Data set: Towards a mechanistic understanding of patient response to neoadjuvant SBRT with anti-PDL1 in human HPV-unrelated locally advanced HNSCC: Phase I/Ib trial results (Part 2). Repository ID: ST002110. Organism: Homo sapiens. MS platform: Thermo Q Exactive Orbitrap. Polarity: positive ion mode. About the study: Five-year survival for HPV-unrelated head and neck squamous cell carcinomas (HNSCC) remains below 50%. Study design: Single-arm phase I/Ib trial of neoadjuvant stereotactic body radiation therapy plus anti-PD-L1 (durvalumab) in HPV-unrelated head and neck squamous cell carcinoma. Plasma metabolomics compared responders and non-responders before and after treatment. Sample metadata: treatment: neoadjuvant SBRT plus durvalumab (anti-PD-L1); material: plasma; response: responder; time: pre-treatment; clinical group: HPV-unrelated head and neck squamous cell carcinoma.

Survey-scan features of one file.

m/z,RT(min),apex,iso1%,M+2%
147.977,1.94,2.9e5,-,-
158.998,1.94,2.6e5,-,-
512.334,1.94,2.2e5,29,-
290.139,1.94,1.5e5,-,-
689.558,1.94,1.4e5,46,-
811.604,1.94,1.2e5,-,-
731.605,1.94,1.1e5,-,-
729.590,1.94,9.8e4,-,-
762.591,1.94,8.4e4,-,-
768.588,1.94,7.1e4,-,-
289.640,1.94,6.5e4,-,-
310.154,1.94,5.8e4,-,-
759.634,1.94,5.6e4,-,-
125.000,1.94,5.4e4,-,-
466.264,1.94,5.2e4,-,-
799.668,1.94,4.7e4,50,-
813.618,1.94,4.5e4,-,-
362.216,1.94,3.4e4,-,-
124.956,1.94,3.1e4,-,-
757.555,1.94,3.0e4,-,-
83.085,1.94,2.9e4,-,-
166.026,1.94,2.7e4,-,-
141.091,1.94,2.6e4,-,-
183.020,1.94,2.5e4,-,-
118.065,1.94,2.1e4,-,-
239.117,1.95,3.7e5,14,-
536.269,1.95,3.0e5,16,-
701.558,1.95,2.1e5,-,-
186.131,1.95,1.6e5,-,-
811.667,1.95,1.3e5,-,-
358.295,1.95,1.3e5,-,-
113.517,1.95,1.2e5,-,-
541.224,1.95,9.7e4,-,-
160.996,1.95,9.2e4,-,-
519.243,1.95,8.9e4,-,-
432.310,1.95,6.2e4,-,-
734.568,1.95,6.1e4,-,-
394.294,1.95,5.3e4,-,-
265.143,1.95,4.1e4,-,-
129.958,1.95,3.4e4,-,-
172.975,1.95,3.3e4,-,-
757.620,1.95,2.8e4,-,-
483.326,1.95,2.7e4,-,-
504.342,1.95,2.5e4,-,-
254.247,1.95,2.5e4,-,-
508.339,1.95,2.5e4,-,-
153.127,1.95,2.3e4,-,-
183.149,1.95,1.9e4,-,-
269.258,1.95,3.8e5,19,-
914.559,1.95,1.1e5,45,-
475.146,1.95,5.2e4,-,-
457.182,1.95,4.6e4,-,-
238.575,1.95,3.3e4,-,-
273.169,1.96,1.4e5,25,-
476.144,1.96,6.5e4,-,-
258.590,1.96,3.6e4,-,-
83.082,1.96,2.9e4,-,-
774.599,1.96,1.9e4,-,-
275.148,1.96,7.2e4,-,-
256.190,1.96,6.7e4,-,-
129.091,1.96,6.7e4,-,-
302.305,1.96,6.4e4,-,-
329.316,1.96,1.7e4,-,-
257.174,1.97,3.1e5,15,-
275.185,1.97,2.7e5,19,-
297.167,1.97,5.7e4,-,-
86.096,1.97,4.2e4,-,-
227.200,1.97,3.7e4,-,-
396.310,1.97,3.3e4,-,-
292.175,1.97,2.9e4,-,-
767.577,1.97,2.2e4,-,-
511.358,1.97,1.9e4,-,-
770.602,1.97,1.7e4,-,-
814.628,1.97,1.5e4,-,-
290.640,1.97,1.0e4,-,-
241.106,1.97,2.5e5,13,-
343.295,1.97,2.4e5,18,-
524.248,1.97,4.1e4,-,-
744.552,1.97,3.6e4,-,-
151.111,1.97,3.5e4,-,-
794.604,1.97,3.3e4,55,-
270.315,1.97,2.9e4,-,-
558.261,1.97,2.7e4,-,-
133.960,1.97,2.7e4,-,-
342.277,1.97,2.2e4,-,-
214.180,1.98,6.4e4,-,-
594.311,1.98,6.2e4,-,-
599.267,1.98,4.7e4,-,-
193.122,1.98,3.9e4,-,-
213.196,1.98,3.8e4,-,-
209.153,1.98,3.6e4,-,-
352.290,1.98,3.0e4,-,-
773.652,1.98,1.7e4,-,-
761.587,1.99,2.8e5,-,-
810.599,1.99,2.1e5,-,-
372.310,1.99,1.6e5,-,-
812.613,1.99,8.3e4,-,-
510.354,1.99,6.8e4,-,-
423.288,1.99,5.0e4,-,-
227.164,1.99,4.9e4,-,-
789.617,1.99,4.7e4,-,-
732.608,1.99,4.5e4,-,-
85.067,1.99,3.7e4,-,-
772.584,1.99,3.5e4,-,-
112.519,1.99,3.3e4,-,-
478.330,1.99,2.8e4,-,-
132.035,1.99,2.6e4,-,-
792.588,1.99,2.6e4,-,-
401.264,1.99,2.5e4,-,-
769.592,1.99,2.4e4,-,-
733.556,1.99,2.3e4,-,-
788.671,1.99,2.3e4,-,-
338.341,1.99,2.2e4,-,-
735.572,1.99,2.0e4,-,-
136.112,1.99,1.4e4,-,-
809.650,1.99,1.4e4,-,-
746.601,1.99,1.2e4,-,-
837.618,1.99,1.2e4,-,-
85.078,1.99,1.2e4,-,-
133.033,1.99,9.9e3,-,-
304.299,1.99,4.0e5,23,-
547.274,1.99,3.4e5,38,-
480.344,1.99,3.3e5,32,-
569.256,1.99,2.7e5,25,-
258.279,1.99,1.0e5,-,-
760.640,1.99,2.5e4,-,-
805.554,1.99,2.5e4,-,-
125.096,1.99,2.0e4,-,-
830.565,1.99,1.9e4,-,-
217.122,1.99,1.8e4,-,-
391.283,1.99,1.7e4,-,-
407.747,1.99,1.6e4,-,-
764.522,1.99,1.6e4,-,-
743.575,1.99,1.3e4,-,-
331.247,2.00,2.8e5,20,-
398.326,2.00,1.3e5,-,-
156.138,2.00,1.1e5,-,-
494.295,2.00,4.5e4,-,-
352.224,2.00,3.6e4,-,-
499.250,2.00,2.4e4,-,-
448.305,2.00,2.0e4,-,-
197.165,2.00,1.9e4,-,-
397.323,2.00,1.9e4,-,-
327.216,2.00,1.3e4,-,-
572.399,2.00,1.2e4,-,-
400.763,2.00,1.1e4,-,-
295.226,2.00,1.9e5,21,-
353.229,2.00,8.1e4,20,-
420.259,2.00,4.7e4,-,-
403.232,2.00,4.5e4,-,-
343.787,2.00,3.7e4,-,-
163.112,2.00,3.6e4,-,-
768.553,2.00,2.1e4,-,-
277.216,2.00,2.0e4,-,-
199.169,2.00,1.9e4,-,-
348.274,2.00,1.7e4,-,-
246.152,2.00,1.6e4,-,-
165.983,2.00,1.6e4,-,-
281.164,2.00,1.2e4,-,-
719.570,2.00,1.1e4,-,-
313.237,2.01,4.1e5,18,-
424.341,2.01,1.6e5,-,-
272.258,2.01,5.3e4,-,-
256.299,2.01,4.3e4,-,-
136.022,2.01,2.1e4,-,-
186.091,2.01,1.1e4,-,-
469.240,2.02,3.1e5,27,-
429.247,2.02,1.1e5,-,-
492.316,2.02,7.0e4,-,-
548.370,2.02,4.7e4,-,-
298.346,2.02,2.5e4,-,-
725.556,2.02,2.2e4,-,-
228.195,2.03,3.3e5,14,-
622.342,2.03,1.7e5,40,-
627.298,2.03,1.0e5,34,-
587.305,2.03,4.2e4,-,-
250.177,2.03,2.7e4,-,-
211.169,2.03,2.0e4,-,-
506.359,2.03,1.1e4,-,-
85.061,2.03,9.6e3,-,-
112.519,2.03,8.9e3,-,-
727.573,2.03,8.3e3,-,-
716.522,2.03,7.5e3,-,-
592.332,2.03,3.5e5,32,-
575.305,2.03,2.0e5,30,-
597.287,2.03,1.4e5,29,-
526.264,2.03,1.4e5,25,-
463.231,2.03,1.4e5,27,-
233.110,2.03,1.5e4,-,-
400.341,2.04,9.6e4,28,-
332.331,2.04,6.4e4,25,-
414.299,2.04,1.0e4,-,-
378.240,2.04,1.0e4,-,-
432.310,2.05,2.4e4,-,-
750.542,2.05,6.2e3,-,-
801.680,2.05,3.9e3,-,-
426.357,2.05,1.5e5,29,-
279.093,2.05,4.2e4,-,-
472.303,2.05,4.9e3,-,-
283.237,2.06,2.0e4,-,-
